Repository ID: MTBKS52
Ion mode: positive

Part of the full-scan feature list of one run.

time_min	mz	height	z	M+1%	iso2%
17.67	871.767	2.4e1	-	-	-
17.68	704.665	6.2e1	-	-	-
17.68	609.604	5.6e1	-	-	-
17.68	623.615	5.4e1	-	-	-
17.68	1149.799	3.8e1	-	-	-
17.68	1285.768	3.1e1	-	-	-
17.68	549.498	2.7e1	-	-	-
17.68	1353.747	2.4e1	-	-	-
17.68	1113.749	2.4e1	-	-	-
17.68	294.938	2.2e1	-	-	-
17.69	877.829	6.2e1	-	-	-
17.69	1178.761	6.0e1	-	-	-
17.69	682.641	4.9e1	-	-	-
17.69	1221.745	4.3e1	-	-	-
17.69	524.505	3.3e1	-	-	-
17.69	1210.706	3.3e1	-	-	-
17.69	570.575	3.1e1	-	-	-
17.69	597.615	2.7e1	-	-	-
17.70	602.557	5.6e1	-	-	-
17.70	683.627	3.0e1	-	-	-
17.70	1450.707	2.8e1	-	-	-
17.70	510.503	2.8e1	-	-	-
17.70	1045.748	2.7e1	-	-	-
17.70	1211.730	2.2e1	-	-	-
17.70	679.557	2.1e1	-	-	-
17.70	1625.699	1.9e1	-	-	-
17.71	673.879	6.6e1	-	-	-
17.71	660.622	6.3e1	-	-	-
17.71	822.516	4.8e1	-	-	-
17.71	587.513	4.1e1	-	-	-
17.71	538.522	3.8e1	-	-	-
17.71	1382.720	3.8e1	-	-	-
17.71	744.698	3.8e1	-	-	-
17.71	1278.700	3.5e1	-	-	-
17.71	512.512	2.7e1	-	-	-
17.71	242.926	2.5e1	-	-	-
17.71	518.470	2.0e1	-	-	-
17.72	741.870	6.8e1	-	-	-
17.72	605.895	6.5e1	-	-	-
17.72	530.829	3.7e1	-	-	-
